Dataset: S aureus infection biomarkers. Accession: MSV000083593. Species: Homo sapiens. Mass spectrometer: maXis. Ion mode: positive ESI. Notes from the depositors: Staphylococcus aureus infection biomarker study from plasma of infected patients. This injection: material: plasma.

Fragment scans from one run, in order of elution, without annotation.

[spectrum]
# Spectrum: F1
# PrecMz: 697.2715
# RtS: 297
idx|m/e|rel. int.
1|115.037|227
2|188.069|186
3|190.088|661
4|191.082|423
5|205.095|263
6|231.112|303
7|271.105|178
8|299.102|173
9|299.136|195
10|315.137|293
11|317.112|588
12|329.113|999
13|330.116|289
14|333.143|971
15|334.144|191
16|443.180|246
17|457.160|196
18|475.174|388
19|493.174|189
20|511.195|392
21|529.205|246
22|547.221|262

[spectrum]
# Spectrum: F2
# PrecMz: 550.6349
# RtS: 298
idx|m/e|rel. int.
1|114.036|307
2|122.025|42
3|130.046|38
4|144.043|346
5|145.050|63
6|160.041|999
7|161.045|72
8|162.038|36
9|177.032|156
10|186.054|385
11|187.059|38
12|215.080|100
13|228.075|70
14|235.021|43
15|243.076|410
16|244.079|65
17|245.038|70
18|259.053|33
19|287.048|159
20|298.051|201
21|364.096|33
22|402.109|50

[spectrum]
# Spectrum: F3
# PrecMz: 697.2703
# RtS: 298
idx|m/e|rel. int.
1|115.039|193
2|172.074|174
3|188.071|250
4|190.086|630
5|191.084|164
6|205.094|201
7|216.106|193
8|271.110|187
9|315.133|241
10|317.111|317
11|318.114|162
12|329.112|999
13|330.120|174
14|331.124|154
15|333.144|940
16|334.145|195
17|457.159|207
18|475.170|559
19|493.183|164
20|511.198|349
21|512.200|172
22|529.207|251

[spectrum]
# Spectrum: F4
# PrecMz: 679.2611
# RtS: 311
idx|m/e|rel. int.
1|110.072|61
2|115.036|62
3|120.080|128
4|129.104|78
5|187.087|100
6|188.073|221
7|205.100|77
8|207.111|158
9|232.085|84
10|233.096|229
11|235.102|57
12|269.093|61
13|297.091|108
14|305.117|157
15|315.135|590
16|316.135|123
17|329.115|999
18|330.118|186
19|339.127|57
20|457.168|72
21|529.211|105
22|601.231|66

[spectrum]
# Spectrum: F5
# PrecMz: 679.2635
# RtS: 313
idx|m/e|rel. int.
1|115.037|146
2|120.079|79
3|129.101|72
4|188.069|258
5|205.094|100
6|207.110|101
7|233.091|245
8|269.093|72
9|297.091|105
10|299.142|55
11|301.119|54
12|305.115|138
13|311.136|59
14|315.132|607
15|316.137|112
16|329.113|999
17|330.117|212
18|339.134|59
19|341.110|82
20|347.118|74
21|457.160|140
22|583.263|77

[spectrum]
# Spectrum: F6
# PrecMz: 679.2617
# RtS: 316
idx|m/e|rel. int.
1|115.038|143
2|120.079|46
3|188.070|204
4|205.096|106
5|232.083|55
6|233.091|224
7|234.093|49
8|269.092|47
9|287.134|46
10|297.088|113
11|297.119|56
12|305.115|116
13|315.133|516
14|316.137|111
15|329.113|999
16|330.116|189
17|341.114|61
18|347.123|62
19|425.134|71
20|457.163|203
21|458.169|46
22|583.255|64

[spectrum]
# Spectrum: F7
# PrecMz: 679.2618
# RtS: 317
idx|m/e|rel. int.
1|115.036|155
2|187.086|58
3|188.070|307
4|205.095|166
5|207.112|57
6|233.090|236
7|269.091|80
8|297.089|143
9|297.125|76
10|301.119|59
11|305.113|126
12|315.133|609
13|316.135|91
14|329.113|999
15|330.116|212
16|341.112|89
17|347.121|101
18|425.133|90
19|457.161|279
20|458.162|64
21|511.195|61
22|583.254|57

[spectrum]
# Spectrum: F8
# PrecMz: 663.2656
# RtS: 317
idx|m/e|rel. int.
1|120.078|76
2|188.068|235
3|205.097|150
4|229.098|81
5|233.096|104
6|255.110|161
7|299.137|999
8|300.138|126
9|301.118|101
10|313.153|945
11|314.155|169
12|315.095|389
13|315.133|507
14|316.139|89
15|331.124|124
16|341.117|94
17|441.168|174
18|457.164|102
19|459.169|73
20|511.200|98
21|513.213|91
22|663.262|83

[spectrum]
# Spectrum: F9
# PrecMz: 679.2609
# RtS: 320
idx|m/e|rel. int.
1|115.037|200
2|188.069|242
3|205.095|212
4|215.080|54
5|233.093|204
6|269.088|66
7|297.086|85
8|305.111|77
9|315.133|637
10|316.135|101
11|329.112|999
12|330.116|174
13|341.113|63
14|347.121|101
15|425.134|135
16|457.159|279
17|458.167|76
18|467.205|44
19|475.167|51
20|511.195|80
21|512.202|43
22|529.208|88

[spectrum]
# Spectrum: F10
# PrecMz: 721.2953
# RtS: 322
idx|m/e|rel. int.
1|110.070|76
2|120.079|203
3|159.089|132
4|161.077|82
5|162.091|65
6|190.087|78
7|197.113|58
8|207.109|183
9|218.113|49
10|239.121|50
11|248.124|191
12|299.138|49
13|306.168|134
14|323.040|559
15|324.045|87
16|334.202|55
17|366.059|89
18|378.224|238
19|420.235|49
20|422.256|100
21|496.155|49
22|721.291|999

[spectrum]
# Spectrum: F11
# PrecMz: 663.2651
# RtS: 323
idx|m/e|rel. int.
1|188.069|118
2|205.095|102
3|231.079|108
4|233.096|81
5|255.112|160
6|283.109|83
7|284.116|91
8|299.138|999
9|300.144|195
10|301.119|92
11|313.154|876
12|314.157|192
13|315.103|121
14|315.136|177
15|329.113|100
16|329.150|96
17|390.118|88
18|441.165|243
19|442.167|83
20|443.180|80
21|459.181|145
22|527.229|91

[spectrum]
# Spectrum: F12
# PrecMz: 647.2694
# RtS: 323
idx|m/e|rel. int.
1|148.072|23
2|162.090|26
3|172.073|25
4|190.086|95
5|205.097|33
6|255.113|50
7|271.108|39
8|271.143|36
9|283.108|26
10|299.138|999
11|300.142|175
12|313.152|38
13|315.131|50
14|326.122|32
15|327.134|54
16|331.126|49
17|334.146|37
18|359.157|27
19|413.170|41
20|441.164|111
21|442.173|31
22|443.180|65

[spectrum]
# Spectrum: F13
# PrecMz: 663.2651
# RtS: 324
idx|m/e|rel. int.
1|188.069|96
2|229.096|82
3|255.115|73
4|269.096|56
5|283.110|77
6|284.108|55
7|285.117|80
8|298.132|53
9|299.139|751
10|300.140|194
11|301.115|52
12|313.154|999
13|314.160|155
14|315.094|89
15|315.137|147
16|329.109|89
17|413.168|59
18|441.164|206
19|442.163|71
20|459.177|70
21|513.210|65
22|527.225|66

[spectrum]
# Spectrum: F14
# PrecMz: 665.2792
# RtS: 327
idx|m/e|rel. int.
1|231.113|91
2|233.094|86
3|255.113|306
4|256.118|82
5|283.105|136
6|284.113|111
7|299.138|598
8|300.142|93
9|301.114|73
10|313.154|999
11|314.158|188
12|315.099|99
13|315.133|328
14|316.139|172
15|329.108|72
16|333.143|85
17|341.150|77
18|441.166|350
19|442.164|71
20|459.175|137
21|527.229|76
22|665.286|155

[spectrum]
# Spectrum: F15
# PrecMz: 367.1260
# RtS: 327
idx|m/e|rel. int.
1|114.036|324
2|144.043|318
3|145.048|48
4|160.042|372
5|184.076|51
6|186.053|86
7|199.048|44
8|204.065|73
9|215.077|37
10|227.066|53
11|228.075|61
12|231.056|274
13|232.059|41
14|243.058|130
15|245.039|58
16|249.065|76
17|287.048|45
18|314.128|333
19|315.135|34
20|332.139|999
21|333.141|170
22|334.147|49

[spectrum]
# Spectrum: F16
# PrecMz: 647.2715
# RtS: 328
idx|m/e|rel. int.
1|115.038|37
2|190.085|54
3|205.096|56
4|229.096|46
5|255.111|126
6|271.144|44
7|283.107|60
8|285.122|57
9|286.133|66
10|299.138|999
11|300.141|216
12|301.118|86
13|301.148|42
14|313.152|45
15|327.134|89
16|329.149|44
17|383.160|44
18|413.167|63
19|441.165|117
20|442.164|44
21|443.181|119
22|647.273|191

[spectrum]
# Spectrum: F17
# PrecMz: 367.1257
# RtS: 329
idx|m/e|rel. int.
1|114.036|288
2|116.049|42
3|144.043|428
4|160.041|226
5|184.073|42
6|186.053|91
7|204.064|53
8|215.081|49
9|227.068|88
10|228.072|74
11|231.056|333
12|232.058|49
13|243.026|44
14|243.056|154
15|245.038|39
16|249.065|65
17|287.042|36
18|312.126|39
19|314.130|306
20|315.136|64
21|332.140|999
22|333.143|193

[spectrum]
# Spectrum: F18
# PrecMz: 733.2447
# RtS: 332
idx|m/e|rel. int.
1|120.079|55
2|159.089|88
3|160.043|115
4|184.073|125
5|243.075|62
6|299.140|80
7|306.123|87
8|314.128|92
9|324.135|146
10|332.139|999
11|333.143|167
12|487.173|56
13|574.207|250
14|575.213|112
15|637.263|188
16|638.260|76
17|655.267|327
18|656.271|119
19|687.242|209
20|688.244|114
21|689.243|75
22|733.242|273

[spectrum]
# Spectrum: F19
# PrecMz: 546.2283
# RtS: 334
idx|m/e|rel. int.
1|114.036|111
2|128.050|122
3|144.044|331
4|145.047|56
5|146.062|55
6|160.041|999
7|162.037|67
8|172.075|126
9|174.057|487
10|175.060|52
11|184.072|73
12|186.055|246
13|203.083|147
14|243.074|502
15|244.079|101
16|244.105|103
17|261.086|63
18|287.046|121
19|330.127|87
20|376.130|261
21|377.135|98
22|402.114|58

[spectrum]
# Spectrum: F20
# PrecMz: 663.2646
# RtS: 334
idx|m/e|rel. int.
1|162.051|108
2|187.085|74
3|188.067|98
4|190.088|64
5|191.120|62
6|205.098|102
7|231.116|91
8|233.090|83
9|255.111|122
10|283.111|72
11|285.121|64
12|299.137|999
13|300.143|194
14|301.118|123
15|313.153|205
16|314.156|93
17|315.098|206
18|315.135|269
19|316.138|103
20|329.141|96
21|330.109|90
22|331.132|76

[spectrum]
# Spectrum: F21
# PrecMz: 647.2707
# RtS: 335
idx|m/e|rel. int.
1|115.038|28
2|190.085|76
3|205.096|64
4|255.112|97
5|271.142|33
6|273.122|28
7|283.108|34
8|285.122|49
9|286.129|59
10|299.138|999
11|300.142|190
12|301.118|94
13|327.132|93
14|329.148|52
15|331.128|39
16|413.170|44
17|441.165|138
18|442.170|41
19|443.180|115
20|444.184|30
21|515.229|33
22|647.271|337

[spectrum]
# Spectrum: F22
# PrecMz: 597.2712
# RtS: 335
idx|m/e|rel. int.
1|227.119|66
2|237.104|46
3|251.121|49
4|253.134|44
5|267.116|39
6|279.113|64
7|285.126|102
8|297.071|32
9|297.125|999
10|298.130|244
11|299.139|180
12|300.146|55
13|301.155|51
14|311.141|875
15|312.145|131
16|313.154|162
17|451.214|52
18|524.240|44
19|537.259|33
20|569.277|44
21|579.270|54
22|597.276|982

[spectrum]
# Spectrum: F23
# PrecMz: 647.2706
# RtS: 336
idx|m/e|rel. int.
1|115.038|30
2|190.085|65
3|205.096|61
4|255.112|95
5|271.108|30
6|271.143|29
7|283.107|28
8|285.122|40
9|286.130|56
10|287.136|29
11|299.138|999
12|300.142|194
13|301.118|90
14|326.126|32
15|327.133|97
16|329.149|48
17|331.129|34
18|413.171|44
19|441.165|125
20|442.170|35
21|443.180|118
22|647.271|264

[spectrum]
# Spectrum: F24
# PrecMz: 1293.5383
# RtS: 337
idx|m/e|rel. int.
1|120.082|19
2|159.095|22
3|169.095|23
4|187.086|18
5|205.102|22
6|286.132|23
7|299.137|251
8|300.149|50
9|301.118|41
10|441.169|42
11|443.178|92
12|444.192|20
13|464.157|23
14|598.265|20
15|629.275|18
16|647.137|21
17|647.270|999
18|648.274|410
19|649.221|26
20|649.275|99
21|669.245|18
22|670.263|20

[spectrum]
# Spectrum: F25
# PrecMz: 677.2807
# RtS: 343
idx|m/e|rel. int.
1|110.069|64
2|115.038|111
3|162.053|77
4|188.070|142
5|190.085|86
6|229.101|66
7|233.092|97
8|241.103|71
9|255.112|121
10|283.112|112
11|299.138|216
12|300.146|75
13|301.118|106
14|313.154|999
15|314.155|80
16|315.135|330
17|329.113|232
18|437.194|195
19|438.191|92
20|455.188|79
21|473.199|69
22|616.163|71

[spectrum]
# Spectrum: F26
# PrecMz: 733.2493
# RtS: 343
idx|m/e|rel. int.
1|129.103|91
2|136.075|86
3|159.089|102
4|160.041|70
5|184.072|406
6|287.047|78
7|299.139|999
8|300.141|234
9|306.123|167
10|313.157|85
11|314.136|72
12|332.140|318
13|333.144|110
14|437.199|150
15|438.196|76
16|574.210|101
17|575.218|56
18|637.259|58
19|655.269|171
20|687.249|145
21|688.238|81
22|733.240|68

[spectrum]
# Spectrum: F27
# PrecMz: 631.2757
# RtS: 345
idx|m/e|rel. int.
1|241.097|109
2|243.112|65
3|253.131|64
4|255.112|185
5|255.151|40
6|256.112|36
7|271.144|68
8|283.106|286
9|284.108|59
10|285.126|94
11|285.160|53
12|298.129|52
13|299.137|528
14|300.137|107
15|301.116|36
16|302.122|37
17|311.143|120
18|313.153|999
19|314.158|174
20|315.098|39
21|315.136|91
22|317.146|41

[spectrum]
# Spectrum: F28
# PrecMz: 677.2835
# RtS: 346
idx|m/e|rel. int.
1|188.070|57
2|207.110|30
3|233.093|26
4|239.117|25
5|253.098|25
6|255.107|28
7|269.096|24
8|299.139|218
9|300.142|47
10|311.133|40
11|313.154|999
12|314.158|174
13|315.092|25
14|315.136|55
15|329.120|36
16|329.145|43
17|501.346|33
18|527.228|34
19|597.284|24
20|616.185|30
21|641.237|72
22|642.233|25

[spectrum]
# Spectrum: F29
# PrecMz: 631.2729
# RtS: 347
idx|m/e|rel. int.
1|241.097|32
2|241.138|31
3|243.112|94
4|253.095|30
5|253.139|33
6|254.141|29
7|255.114|73
8|271.145|41
9|283.111|112
10|285.125|248
11|286.125|44
12|297.127|32
13|299.139|368
14|300.139|68
15|301.117|48
16|311.137|50
17|313.155|999
18|314.155|220
19|315.136|46
20|315.163|53
21|317.151|60
22|597.271|50

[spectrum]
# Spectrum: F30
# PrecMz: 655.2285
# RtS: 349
idx|m/e|rel. int.
1|165.090|209
2|205.122|32
3|275.112|47
4|281.132|28
5|297.121|56
6|298.126|30
7|299.136|34
8|311.138|77
9|323.132|38
10|324.138|29
11|333.123|26
12|335.133|64
13|339.176|371
14|340.176|72
15|443.359|25
16|575.268|86
17|576.270|36
18|597.269|99
19|598.267|53
20|619.253|999
21|620.255|372
22|621.262|81

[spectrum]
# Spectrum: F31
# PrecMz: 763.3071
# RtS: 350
idx|m/e|rel. int.
1|184.072|714
2|190.080|65
3|207.115|51
4|218.115|36
5|248.125|112
6|267.151|35
7|313.153|36
8|318.202|225
9|319.208|56
10|322.998|56
11|323.038|288
12|324.047|46
13|360.218|70
14|366.057|38
15|404.239|222
16|405.243|48
17|420.239|81
18|464.264|63
19|624.187|32
20|703.281|123
21|704.286|76
22|763.302|999

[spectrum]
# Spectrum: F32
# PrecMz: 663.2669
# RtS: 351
idx|m/e|rel. int.
1|230.103|100
2|231.112|553
3|233.093|127
4|255.112|747
5|256.114|147
6|283.107|399
7|285.123|109
8|299.138|398
9|301.116|286
10|313.116|180
11|313.153|712
12|314.157|116
13|315.134|999
14|316.139|292
15|329.147|103
16|333.143|222
17|341.111|283
18|373.139|284
19|527.229|256
20|528.233|107
21|545.239|290
22|546.237|194

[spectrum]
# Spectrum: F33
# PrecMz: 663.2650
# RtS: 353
idx|m/e|rel. int.
1|188.070|171
2|229.097|154
3|231.111|565
4|255.112|702
5|283.107|321
6|299.139|617
7|301.119|158
8|313.154|999
9|314.157|245
10|315.097|290
11|315.133|683
12|316.141|160
13|327.169|928
14|328.173|245
15|329.150|219
16|331.131|160
17|333.144|261
18|341.111|167
19|373.137|180
20|527.228|189
21|545.242|235
22|661.288|246

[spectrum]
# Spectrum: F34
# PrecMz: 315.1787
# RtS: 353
idx|m/e|rel. int.
1|93.033|55
2|95.050|63
3|97.027|55
4|98.032|38
5|111.044|78
6|113.053|37
7|125.022|999
8|126.024|94
9|135.013|42
10|139.035|111
11|167.035|321
12|168.036|39
13|171.091|38
14|210.083|60
15|213.099|41
16|221.104|50
17|225.099|70
18|230.089|39
19|233.071|37
20|239.118|52
21|255.112|84
22|269.090|39

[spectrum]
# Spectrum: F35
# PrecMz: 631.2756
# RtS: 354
idx|m/e|rel. int.
1|165.091|55
2|239.118|61
3|241.097|90
4|255.112|488
5|256.115|70
6|271.144|41
7|281.127|47
8|283.108|376
9|284.111|90
10|299.138|766
11|300.141|189
12|301.118|171
13|302.120|43
14|313.154|999
15|314.157|189
16|315.134|205
17|327.134|50
18|327.170|52
19|341.148|69
20|413.170|39
21|441.164|129
22|631.277|273

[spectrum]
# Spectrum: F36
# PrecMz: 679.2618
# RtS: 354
idx|m/e|rel. int.
1|141.090|65
2|162.054|83
3|188.069|323
4|189.073|74
5|205.096|89
6|232.085|80
7|233.091|235
8|255.110|59
9|269.129|117
10|291.096|124
11|297.123|158
12|299.137|104
13|301.154|182
14|313.153|504
15|314.155|124
16|315.097|395
17|329.148|999
18|330.152|221
19|333.108|81
20|455.180|60
21|543.223|119
22|544.222|73

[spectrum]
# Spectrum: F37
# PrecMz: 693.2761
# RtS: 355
idx|m/e|rel. int.
1|115.037|123
2|141.091|47
3|184.074|58
4|188.069|210
5|189.074|48
6|205.096|93
7|215.114|49
8|233.091|95
9|255.107|46
10|256.120|52
11|269.090|100
12|269.126|159
13|297.082|98
14|297.123|146
15|301.154|212
16|302.157|46
17|311.134|75
18|329.115|548
19|329.149|999
20|330.122|140
21|330.154|239
22|347.121|74

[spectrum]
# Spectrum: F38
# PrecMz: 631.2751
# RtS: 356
idx|m/e|rel. int.
1|239.118|97
2|241.100|121
3|253.131|66
4|255.112|642
5|256.115|113
6|283.106|359
7|284.108|65
8|285.118|71
9|299.139|999
10|300.139|217
11|301.119|266
12|311.137|57
13|313.154|981
14|314.158|142
15|315.134|189
16|316.134|68
17|317.156|69
18|327.166|101
19|331.162|91
20|341.152|60
21|441.162|122
22|631.274|249

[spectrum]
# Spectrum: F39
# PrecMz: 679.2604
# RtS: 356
idx|m/e|rel. int.
1|115.040|63
2|188.070|203
3|205.097|115
4|232.083|74
5|233.094|157
6|269.130|137
7|297.120|166
8|301.156|167
9|311.139|71
10|313.153|999
11|314.155|234
12|315.097|443
13|315.137|88
14|316.103|118
15|329.148|706
16|330.154|138
17|355.129|60
18|543.218|112
19|544.207|127
20|597.276|109
21|598.280|73
22|601.235|72

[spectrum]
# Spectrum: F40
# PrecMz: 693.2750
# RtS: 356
idx|m/e|rel. int.
1|115.037|54
2|160.077|47
3|187.085|40
4|188.069|189
5|189.074|35
6|205.097|64
7|233.091|99
8|243.110|36
9|255.112|60
10|256.120|42
11|269.127|98
12|270.134|37
13|297.087|86
14|297.128|106
15|301.156|187
16|305.114|55
17|329.113|544
18|329.148|999
19|330.114|128
20|330.151|180
21|347.118|39
22|471.179|43

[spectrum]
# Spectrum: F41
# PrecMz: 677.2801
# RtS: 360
idx|m/e|rel. int.
1|187.086|44
2|188.070|137
3|205.096|44
4|233.092|69
5|255.110|51
6|269.086|46
7|284.114|59
8|299.138|456
9|300.141|91
10|301.153|43
11|313.155|999
12|314.158|164
13|315.098|102
14|315.133|131
15|316.143|41
16|329.115|167
17|329.149|188
18|351.178|116
19|441.164|47
20|455.181|59
21|473.188|43
22|527.223|61

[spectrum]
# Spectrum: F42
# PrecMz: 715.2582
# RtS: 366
idx|m/e|rel. int.
1|173.071|172
2|184.073|167
3|185.075|46
4|212.059|53
5|213.099|117
6|225.064|52
7|254.065|65
8|309.121|74
9|310.097|56
10|313.116|44
11|325.112|73
12|327.132|104
13|351.131|150
14|353.107|160
15|354.115|69
16|493.155|88
17|511.169|333
18|512.176|114
19|523.195|50
20|565.211|64
21|637.232|58
22|715.260|999

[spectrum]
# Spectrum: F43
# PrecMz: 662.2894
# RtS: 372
idx|m/e|rel. int.
1|115.038|28
2|190.086|62
3|205.096|48
4|255.113|119
5|271.108|31
6|283.107|35
7|299.105|29
8|299.138|36
9|300.146|59
10|301.154|31
11|313.155|999
12|314.159|209
13|315.135|80
14|329.150|37
15|331.129|32
16|340.142|35
17|341.149|88
18|427.187|45
19|455.184|123
20|456.188|40
21|457.198|108
22|662.292|94

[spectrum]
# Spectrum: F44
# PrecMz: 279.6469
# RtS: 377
idx|m/e|rel. int.
1|98.983|66
2|104.103|77
3|112.986|84
4|119.050|60
5|125.001|270
6|130.998|77
7|135.919|107
8|136.930|180
9|149.009|65
10|154.941|92
11|162.947|95
12|163.014|79
13|172.949|176
14|181.026|207
15|184.071|999
16|190.960|304
17|192.951|66
18|198.957|64
19|207.067|61
20|216.979|225
21|240.098|234
22|245.101|66

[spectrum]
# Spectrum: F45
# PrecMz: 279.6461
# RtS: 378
idx|m/e|rel. int.
1|86.096|115
2|104.104|357
3|112.989|126
4|124.998|382
5|130.999|190
6|136.930|163
7|149.014|97
8|154.942|88
9|162.946|179
10|167.019|72
11|172.952|153
12|180.954|256
13|181.022|79
14|184.070|999
15|190.960|392
16|192.956|132
17|198.968|326
18|216.977|542
19|228.979|176
20|240.096|121
21|241.106|92
22|246.988|141

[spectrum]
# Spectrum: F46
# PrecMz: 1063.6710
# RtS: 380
idx|m/e|rel. int.
1|104.106|187
2|184.072|399
3|185.075|21
4|258.109|15
5|483.247|12
6|502.329|50
7|503.333|13
8|520.339|999
9|521.342|259
10|522.344|43
11|526.328|44
12|527.332|12
13|534.355|15
14|542.322|33
15|543.325|11
16|544.339|948
17|545.343|267
18|546.345|47
19|558.354|12
20|623.439|13
21|647.440|12
22|1063.672|285

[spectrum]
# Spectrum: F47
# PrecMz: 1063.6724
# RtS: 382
idx|m/e|rel. int.
1|104.106|215
2|105.109|11
3|184.072|446
4|185.076|25
5|258.110|18
6|483.247|27
7|502.329|53
8|503.332|15
9|520.339|999
10|521.343|253
11|522.345|43
12|526.329|47
13|527.334|14
14|534.354|15
15|542.321|73
16|543.323|22
17|544.339|931
18|545.342|262
19|546.346|50
20|558.356|13
21|623.438|12
22|1063.670|202

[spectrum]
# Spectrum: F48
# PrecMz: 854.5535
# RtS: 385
idx|m/e|rel. int.
1|104.105|378
2|120.084|45
3|136.072|44
4|146.981|71
5|164.992|31
6|184.049|31
7|184.076|147
8|185.073|36
9|207.119|41
10|313.276|93
11|314.283|31
12|337.275|43
13|483.151|38
14|483.245|959
15|484.248|207
16|485.253|87
17|525.261|31
18|532.304|32
19|542.320|999
20|543.323|244
21|544.313|32
22|823.438|38

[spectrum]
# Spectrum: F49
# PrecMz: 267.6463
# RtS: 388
idx|m/e|rel. int.
1|98.984|66
2|104.105|168
3|112.993|85
4|118.915|65
5|124.997|351
6|131.003|61
7|136.930|156
8|149.011|60
9|154.944|115
10|162.945|155
11|166.062|78
12|172.930|57
13|172.951|289
14|180.956|144
15|184.072|999
16|190.961|419
17|198.969|208
18|210.962|55
19|216.978|323
20|228.975|90
21|239.985|49
22|246.982|50

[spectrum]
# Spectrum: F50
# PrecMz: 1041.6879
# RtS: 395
idx|m/e|rel. int.
1|104.106|187
2|184.072|402
3|185.075|24
4|258.109|13
5|478.328|54
6|479.333|12
7|496.339|999
8|497.342|243
9|498.346|39
10|510.355|13
11|528.344|44
12|529.347|12
13|546.355|960
14|547.358|269
15|548.361|49
16|560.369|12
17|599.442|12
18|649.455|12
19|1041.689|247

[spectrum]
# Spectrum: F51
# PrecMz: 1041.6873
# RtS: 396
idx|m/e|rel. int.
1|104.106|200
2|184.072|462
3|185.076|26
4|258.109|13
5|478.329|54
6|479.332|16
7|496.338|999
8|497.342|249
9|498.345|39
10|510.355|14
11|518.320|15
12|528.345|47
13|529.345|17
14|544.335|13
15|546.354|955
16|547.358|271
17|548.361|51
18|560.371|11
19|599.438|10
20|1041.686|175

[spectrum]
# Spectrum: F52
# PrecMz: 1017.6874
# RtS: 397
idx|m/e|rel. int.
1|104.106|79
2|184.072|999
3|185.076|50
4|478.328|37
5|496.338|639
6|497.342|149
7|498.347|24
8|504.345|20
9|510.357|11
10|518.318|17
11|520.338|15
12|522.354|404
13|523.356|106
14|524.361|18
15|1017.686|117

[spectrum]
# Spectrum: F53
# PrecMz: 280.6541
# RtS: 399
idx|m/e|rel. int.
1|98.985|108
2|104.103|252
3|112.992|175
4|118.920|135
5|124.998|605
6|126.001|126
7|136.928|195
8|149.014|110
9|154.938|256
10|162.944|356
11|166.058|93
12|172.956|203
13|180.957|95
14|184.073|999
15|185.073|77
16|190.962|628
17|192.959|78
18|198.968|242
19|216.978|391
20|228.978|118
21|240.100|241
22|259.123|88

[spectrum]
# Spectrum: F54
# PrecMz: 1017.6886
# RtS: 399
idx|m/e|rel. int.
1|104.106|90
2|184.072|999
3|185.075|49
4|198.086|11
5|478.329|26
6|496.339|425
7|497.342|105
8|498.345|17
9|504.350|19
10|518.318|31
11|520.342|33
12|521.346|11
13|522.356|322
14|523.358|80
15|524.363|13
16|544.331|16
17|1017.691|64

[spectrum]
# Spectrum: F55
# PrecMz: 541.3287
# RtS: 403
idx|m/e|rel. int.
1|86.094|29
2|104.105|546
3|105.109|30
4|146.980|167
5|184.071|119
6|198.967|24
7|216.977|50
8|228.976|26
9|240.098|55
10|254.991|25
11|334.959|31
12|339.219|66
13|339.288|251
14|340.291|24
15|441.234|27
16|475.211|100
17|485.262|999
18|486.265|55
19|504.277|45
20|504.345|181
21|505.349|54
22|541.331|25

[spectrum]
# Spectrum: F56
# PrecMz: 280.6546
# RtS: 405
idx|m/e|rel. int.
1|98.981|55
2|104.106|554
3|112.989|200
4|118.918|75
5|124.999|195
6|130.999|127
7|136.929|215
8|149.012|112
9|154.940|142
10|162.945|133
11|163.013|82
12|167.021|57
13|172.951|233
14|180.957|87
15|184.071|999
16|185.074|61
17|190.961|444
18|192.957|75
19|198.966|225
20|210.967|102
21|216.978|546
22|228.977|221

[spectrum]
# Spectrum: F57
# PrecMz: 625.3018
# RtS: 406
idx|m/e|rel. int.
1|279.112|23
2|289.943|22
3|299.136|25
4|311.140|166
5|312.140|39
6|313.150|20
7|325.153|179
8|326.160|34
9|331.949|26
10|393.972|32
11|413.977|27
12|415.970|18
13|455.989|23
14|475.993|58
15|477.985|59
16|540.007|146
17|541.010|32
18|558.015|36
19|559.012|20
20|622.029|999
21|623.031|321
22|625.301|205

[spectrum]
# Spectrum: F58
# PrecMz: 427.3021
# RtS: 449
idx|m/e|rel. int.
1|121.103|39
2|123.038|46
3|124.018|40
4|124.997|80
5|163.016|114
6|167.005|41
7|175.149|39
8|183.029|39
9|184.074|46
10|203.027|40
11|213.172|46
12|216.977|44
13|233.188|48
14|337.199|112
15|343.193|88
16|344.195|58
17|361.202|50
18|427.303|999

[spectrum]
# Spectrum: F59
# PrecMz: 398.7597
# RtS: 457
idx|m/e|rel. int.
1|114.090|117
2|117.961|83
3|125.000|173
4|131.115|121
5|149.011|71
6|163.015|291
7|184.071|308
8|216.973|72
9|262.252|94
10|264.273|78
11|311.291|215
12|313.206|220
13|319.192|481
14|320.194|78
15|321.213|69
16|331.220|160
17|337.203|999
18|338.208|158
19|339.220|319
20|340.222|114
21|355.223|73
22|357.231|69

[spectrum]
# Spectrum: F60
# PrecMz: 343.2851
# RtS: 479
idx|m/e|rel. int.
1|86.094|66
2|96.080|37
3|124.998|129
4|168.988|27
5|183.173|29
6|184.073|999
7|185.075|107
8|256.265|37
9|264.269|502
10|265.273|94
